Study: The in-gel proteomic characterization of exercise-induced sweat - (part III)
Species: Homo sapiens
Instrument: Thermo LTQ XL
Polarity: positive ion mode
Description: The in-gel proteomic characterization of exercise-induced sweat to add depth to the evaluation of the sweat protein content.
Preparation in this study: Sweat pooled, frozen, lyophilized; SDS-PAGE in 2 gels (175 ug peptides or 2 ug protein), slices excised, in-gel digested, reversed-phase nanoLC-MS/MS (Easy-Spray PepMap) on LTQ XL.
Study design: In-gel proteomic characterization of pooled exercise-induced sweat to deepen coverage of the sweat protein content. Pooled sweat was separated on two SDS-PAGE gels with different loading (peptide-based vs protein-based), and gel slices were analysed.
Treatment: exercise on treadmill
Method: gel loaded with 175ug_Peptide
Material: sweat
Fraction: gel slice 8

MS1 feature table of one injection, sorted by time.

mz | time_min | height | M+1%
924.983 | 45.82 | 3.9e4 | -
1437.246 | 45.82 | 3.9e4 | -
1107.778 | 45.82 | 3.9e4 | -
438.173 | 45.82 | 3.8e4 | -
1138.343 | 45.82 | 3.8e4 | -
413.251 | 45.82 | 3.8e4 | -
1035.310 | 45.82 | 3.7e4 | -
1134.586 | 45.82 | 3.7e4 | -
376.194 | 45.82 | 3.6e4 | -
646.317 | 45.82 | 3.6e4 | -
927.320 | 45.82 | 3.5e4 | -
924.481 | 45.82 | 3.5e4 | 138
601.348 | 45.82 | 3.5e4 | -
1137.679 | 45.82 | 3.5e4 | 70
359.171 | 45.82 | 3.4e4 | -
959.168 | 45.82 | 3.3e4 | -
627.427 | 45.82 | 3.3e4 | -
1092.326 | 45.82 | 3.1e4 | -
514.342 | 45.82 | 3.0e4 | -
1170.865 | 45.82 | 2.9e4 | 209
963.527 | 45.82 | 2.8e4 | 51
990.611 | 45.82 | 2.8e4 | -
498.340 | 45.82 | 2.8e4 | -
579.288 | 45.82 | 2.8e4 | -
877.526 | 45.82 | 2.8e4 | 59
1296.305 | 45.82 | 2.7e4 | 202
853.551 | 45.82 | 2.6e4 | -
506.236 | 45.82 | 2.6e4 | -
1072.883 | 45.82 | 2.6e4 | -
1289.370 | 45.82 | 2.5e4 | -
740.467 | 45.82 | 2.5e4 | -
383.302 | 45.82 | 2.5e4 | -
425.725 | 45.82 | 2.4e4 | -
558.216 | 45.82 | 2.4e4 | -
1103.580 | 45.82 | 2.3e4 | -
1000.619 | 45.82 | 2.3e4 | 85
1565.846 | 45.82 | 2.3e4 | -
761.359 | 45.82 | 2.2e4 | -
861.411 | 45.82 | 2.2e4 | -
530.236 | 45.82 | 2.2e4 | -
1137.908 | 45.82 | 2.2e4 | 217
379.712 | 45.82 | 2.2e4 | -
1265.737 | 45.82 | 2.1e4 | 37
707.384 | 45.82 | 2.1e4 | -
473.214 | 45.82 | 2.1e4 | -
1117.115 | 45.82 | 2.1e4 | -
774.868 | 45.82 | 2.1e4 | -
576.241 | 45.82 | 2.0e4 | -
1070.570 | 45.82 | 2.0e4 | -
1104.889 | 45.82 | 2.0e4 | -
1100.579 | 45.82 | 2.0e4 | -
1181.606 | 45.82 | 2.0e4 | 189
1275.177 | 45.82 | 2.0e4 | -
1167.114 | 45.82 | 1.9e4 | -
1194.611 | 45.82 | 1.9e4 | -
609.263 | 45.82 | 1.9e4 | -
967.281 | 45.82 | 1.9e4 | -
673.403 | 45.82 | 1.9e4 | -
788.954 | 45.82 | 1.9e4 | -
644.279 | 45.82 | 1.9e4 | -
1331.697 | 45.82 | 1.9e4 | 183
1219.949 | 45.82 | 1.8e4 | 206
559.236 | 45.82 | 1.7e4 | -
534.231 | 45.82 | 1.7e4 | -
959.028 | 45.82 | 1.6e4 | 63
1395.477 | 45.82 | 1.6e4 | -
902.007 | 45.82 | 1.6e4 | -
414.199 | 45.82 | 1.6e4 | -
1117.382 | 45.82 | 1.6e4 | -
848.403 | 45.82 | 1.6e4 | -
1338.059 | 45.82 | 1.6e4 | -
385.256 | 45.82 | 1.5e4 | -
849.531 | 45.82 | 1.5e4 | -
786.488 | 45.82 | 1.5e4 | -
543.241 | 45.82 | 1.5e4 | -
1548.731 | 45.82 | 1.5e4 | 93
1015.528 | 45.82 | 1.5e4 | -
899.572 | 45.82 | 1.4e4 | -
372.152 | 45.82 | 1.4e4 | -
1187.676 | 45.82 | 1.4e4 | -
1396.223 | 45.82 | 1.4e4 | 126
454.241 | 45.82 | 1.3e4 | -
1388.723 | 45.82 | 1.3e4 | 199
413.167 | 45.82 | 1.3e4 | -
745.327 | 45.82 | 1.2e4 | -
1072.068 | 45.82 | 1.2e4 | -
1109.379 | 45.97 | 4.1e4 | -
1115.335 | 45.97 | 3.3e4 | -
1109.179 | 45.97 | 2.9e4 | -
412.146 | 45.97 | 2.8e4 | -
658.392 | 45.97 | 2.7e4 | 64
1001.537 | 45.97 | 2.1e4 | -
1391.979 | 45.97 | 2.1e4 | -
1064.318 | 45.97 | 1.7e4 | -
1252.008 | 45.97 | 1.6e4 | -
1156.087 | 45.97 | 1.5e4 | -
860.427 | 45.97 | 1.3e4 | -
405.177 | 45.97 | 1.3e4 | -
1118.583 | 46.13 | 3.3e4 | -
1118.381 | 46.28 | 2.9e4 | -
